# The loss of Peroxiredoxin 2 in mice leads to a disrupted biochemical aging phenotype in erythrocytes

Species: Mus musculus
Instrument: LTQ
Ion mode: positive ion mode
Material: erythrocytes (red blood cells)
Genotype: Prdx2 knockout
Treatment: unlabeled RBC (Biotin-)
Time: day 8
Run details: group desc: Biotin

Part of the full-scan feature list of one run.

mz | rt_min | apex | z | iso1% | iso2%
571.5 | 4.72 | 1.6e4 | - | - | -
703.1 | 4.72 | 1.6e4 | - | - | -
374.2 | 4.72 | 1.0e4 | - | - | -
349.2 | 4.72 | 1.0e4 | - | - | -
712.4 | 4.72 | 9.7e3 | - | - | -
345.3 | 4.72 | 9.1e3 | - | - | -
365.1 | 4.72 | 8.4e3 | - | - | -
348.3 | 4.72 | 8.1e3 | - | - | -
357.0 | 4.72 | 7.3e3 | - | - | -
548.2 | 4.73 | 6.1e4 | 1 | 41 | -
727.1 | 4.73 | 5.1e4 | 1 | 74 | -
445.3 | 4.73 | 3.6e4 | 1 | 25 | -
718.5 | 4.73 | 2.9e4 | 1 | 50 | -
582.0 | 4.73 | 2.8e4 | 1 | 57 | -
412.1 | 4.73 | 2.1e4 | - | - | -
581.1 | 4.73 | 2.0e4 | - | - | -
713.9 | 4.73 | 1.7e4 | - | - | -
722.7 | 4.73 | 1.7e4 | - | - | -
439.4 | 4.73 | 1.7e4 | - | - | -
723.6 | 4.73 | 1.4e4 | - | - | -
393.3 | 4.73 | 1.2e4 | - | - | -
341.2 | 4.73 | 9.5e3 | - | - | -
363.2 | 4.73 | 8.6e3 | - | - | -
733.9 | 4.73 | 4.2e4 | - | - | -
172.3 | 4.73 | 4.0e4 | - | - | -
583.9 | 4.73 | 3.0e4 | - | - | -
590.8 | 4.73 | 2.9e4 | - | - | -
580.1 | 4.73 | 2.7e4 | - | - | -
356.2 | 4.73 | 9.2e3 | - | - | -
721.3 | 4.73 | 7.4e3 | - | - | -
750.4 | 4.74 | 5.1e4 | 1 | 70 | -
593.6 | 4.74 | 5.0e4 | - | - | -
599.8 | 4.74 | 4.9e4 | - | - | -
592.3 | 4.74 | 3.8e4 | - | - | -
602.3 | 4.74 | 3.2e4 | - | - | -
725.1 | 4.74 | 2.1e4 | - | - | -
579.7 | 4.74 | 1.9e4 | - | - | -
620.3 | 4.74 | 1.9e4 | - | - | -
590.1 | 4.74 | 1.3e4 | - | - | -
467.2 | 4.74 | 1.1e4 | - | - | -
992.9 | 4.74 | 9.8e3 | - | - | -
431.3 | 4.74 | 8.6e3 | - | - | -
608.4 | 4.75 | 5.2e4 | 1 | 30 | -
489.3 | 4.75 | 4.3e4 | 1 | 23 | 16
601.5 | 4.75 | 3.2e4 | - | - | -
749.8 | 4.75 | 2.8e4 | - | - | -
744.8 | 4.75 | 2.5e4 | - | - | -
598.0 | 4.75 | 2.4e4 | - | - | -
466.8 | 4.75 | 1.3e4 | - | - | -
743.2 | 4.75 | 1.3e4 | - | - | -
416.2 | 4.75 | 1.2e4 | - | - | -
468.0 | 4.75 | 8.1e3 | - | - | -
745.5 | 4.75 | 6.8e3 | - | - | -
617.0 | 4.75 | 5.9e4 | - | - | -
766.8 | 4.75 | 3.6e4 | - | - | -
610.2 | 4.75 | 2.9e4 | 1 | 45 | -
756.7 | 4.75 | 1.6e4 | - | - | -
386.4 | 4.75 | 8.3e3 | - | - | -
362.2 | 4.75 | 7.9e3 | - | - | -
389.2 | 4.75 | 7.3e3 | - | - | -
370.3 | 4.75 | 6.9e3 | - | - | -
771.1 | 4.76 | 6.2e4 | 1 | 56 | -
177.0 | 4.76 | 4.1e4 | - | - | -
773.5 | 4.76 | 3.9e4 | - | - | -
763.2 | 4.76 | 1.5e4 | 1 | 40 | -
511.0 | 4.76 | 1.3e4 | 1 | 54 | -
375.3 | 4.76 | 1.3e4 | - | - | -
779.4 | 4.76 | 8.1e3 | - | - | -
624.5 | 4.77 | 5.4e4 | - | - | -
789.1 | 4.77 | 4.9e4 | - | - | -
635.9 | 4.77 | 4.7e4 | - | - | -
533.3 | 4.77 | 4.7e4 | - | - | -
794.6 | 4.77 | 3.7e4 | - | - | -
615.5 | 4.77 | 3.2e4 | - | - | -
634.4 | 4.77 | 3.0e4 | - | - | -
769.4 | 4.77 | 2.0e4 | - | - | -
535.9 | 4.77 | 2.0e4 | - | - | -
517.8 | 4.77 | 1.8e4 | 1 | 45 | -
788.2 | 4.77 | 1.8e4 | - | - | -
523.5 | 4.77 | 1.2e4 | - | - | -
657.6 | 4.77 | 6.1e4 | 1 | 46 | -
534.6 | 4.77 | 5.5e4 | - | - | -
307.2 | 4.77 | 4.6e4 | - | - | -
780.3 | 4.77 | 2.8e4 | - | - | -
791.7 | 4.77 | 2.1e4 | 1 | 77 | -
811.9 | 4.77 | 1.9e4 | - | - | -
306.2 | 4.77 | 1.4e4 | - | - | -
526.4 | 4.77 | 8.1e3 | - | - | -
535.5 | 4.78 | 5.9e4 | - | - | -
806.4 | 4.78 | 4.0e4 | - | - | -
811.2 | 4.78 | 3.6e4 | 1 | 59 | -
260.0 | 4.78 | 2.5e4 | - | - | -
454.0 | 4.78 | 1.7e4 | - | - | -
785.1 | 4.78 | 1.2e4 | - | - | -
654.3 | 4.79 | 5.8e4 | - | - | -
653.1 | 4.79 | 5.2e4 | - | - | -
539.6 | 4.79 | 4.3e4 | - | - | -
559.2 | 4.79 | 3.4e4 | - | - | -
809.5 | 4.79 | 2.4e4 | - | - | -
813.2 | 4.79 | 2.4e4 | - | - | -
